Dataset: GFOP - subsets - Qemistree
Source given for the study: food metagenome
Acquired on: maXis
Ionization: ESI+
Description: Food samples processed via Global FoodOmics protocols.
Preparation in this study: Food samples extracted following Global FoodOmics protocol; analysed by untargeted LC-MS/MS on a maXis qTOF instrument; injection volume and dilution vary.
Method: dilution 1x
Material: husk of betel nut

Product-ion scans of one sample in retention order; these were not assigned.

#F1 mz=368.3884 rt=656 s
20-100%: 368.3883 | 0-5%: 88.0765 242.2417

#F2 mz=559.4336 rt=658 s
20-100%: 559.4324 | 5-20%: 256.2654 264.2672 282.2798 300.2872 538.5184 539.5182 557.4862 | 0-5%: 283.2844 318.3003

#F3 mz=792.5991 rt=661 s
20-100%: 792.5973

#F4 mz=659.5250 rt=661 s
20-100%: 657.5063 659.5266 | 5-20%: 321.2414 339.2869 657.4461 | 0-5%: 378.2670 656.5067

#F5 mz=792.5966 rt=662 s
20-100%: 792.5976

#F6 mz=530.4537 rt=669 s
20-100%: 530.4556 | 0-5%: 308.2930

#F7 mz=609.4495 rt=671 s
20-100%: 335.1831 609.4495 | 5-20%: 165.0882 181.1203 | 0-5%: 166.0947 175.0767 203.1046 217.1209 277.1752 283.2623 310.3064 313.2741 336.1902 429.3714 606.4780

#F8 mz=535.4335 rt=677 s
20-100%: 282.2766 535.4326 | 5-20%: 299.3032 306.2757 | 0-5%: 283.2838 307.2817

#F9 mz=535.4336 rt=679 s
20-100%: 282.2781 535.4340 | 5-20%: 281.2963 283.2824 306.2744 | 0-5%: 381.7969

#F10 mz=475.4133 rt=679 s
20-100%: 105.0325 123.0435 413.3809 | 5-20%: 79.0530 83.0856 97.0640 106.0341 109.0640 124.0474 414.3814 435.3539 473.3396 475.4089

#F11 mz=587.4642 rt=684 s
20-100%: 306.2774 587.4669 | 5-20%: 307.2801 308.2916 324.2873 | 0-5%: 326.3010 558.0200

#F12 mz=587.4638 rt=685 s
20-100%: 587.4652 | 5-20%: 308.2935 | 0-5%: 304.2582 326.3021

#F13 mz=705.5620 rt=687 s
20-100%: 705.5656 | 0-5%: 367.2856 423.3089 561.4567 634.5081 703.4786 703.5418

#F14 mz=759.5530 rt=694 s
20-100%: 759.5540 | 0-5%: 184.0718 756.5126 756.5551 757.5549 757.6339

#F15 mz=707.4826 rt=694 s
20-100%: 639.4957 640.4988 705.5610 | 5-20%: 367.2815 641.5062 | 0-5%: 704.5316

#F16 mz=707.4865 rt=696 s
20-100%: 639.4973 640.4997 705.5622 | 5-20%: 367.2787 641.5007 704.5144 | 0-5%: 423.3089

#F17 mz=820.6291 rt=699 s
20-100%: 820.6288 | 0-5%: 819.5928 820.5016

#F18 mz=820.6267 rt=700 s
20-100%: 820.6285 | 0-5%: 819.5902 819.6648

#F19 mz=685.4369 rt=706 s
20-100%: 685.4371

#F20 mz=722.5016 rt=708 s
20-100%: 685.4368 686.4394 | 5-20%: 495.2660 551.3292 607.3914 663.4530 | 0-5%: 552.3317 608.3939 664.4565

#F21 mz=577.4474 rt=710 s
20-100%: 327.2526 495.4420 577.4454 | 5-20%: 211.2047 349.2360 496.4444 517.4249 | 0-5%: 328.2573 350.2367 518.4221 575.4189

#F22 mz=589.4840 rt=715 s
20-100%: 310.3105 589.4805 | 5-20%: 306.2760 308.2950 327.3355 | 0-5%: 307.2881 309.3029 324.2832 326.3073

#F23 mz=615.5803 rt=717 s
20-100%: 615.5805 | 0-5%: 337.2332

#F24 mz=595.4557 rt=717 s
20-100%: 310.3104 327.3343 | 5-20%: 309.3243 311.3119 328.3366 338.3409 | 0-5%: 313.2678

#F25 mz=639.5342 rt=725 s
20-100%: 639.5331 | 0-5%: 115.9659 283.2606 311.2972 312.2994 339.2821

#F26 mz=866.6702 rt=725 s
20-100%: 866.6699 | 0-5%: 533.2599 592.2755 593.2751 594.2722 863.6677 864.6732

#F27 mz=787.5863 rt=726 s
20-100%: 787.5853 | 5-20%: 124.0854 497.3225 785.6605 | 0-5%: 125.0839

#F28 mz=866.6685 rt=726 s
20-100%: 866.6708 | 0-5%: 533.2474 592.2748 593.2759 594.2828 863.6762 864.6778

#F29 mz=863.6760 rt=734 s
20-100%: 863.6749 | 0-5%: 237.9807 860.6487 861.6561

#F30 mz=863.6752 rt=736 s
20-100%: 863.6752 | 0-5%: 629.5142 861.6545
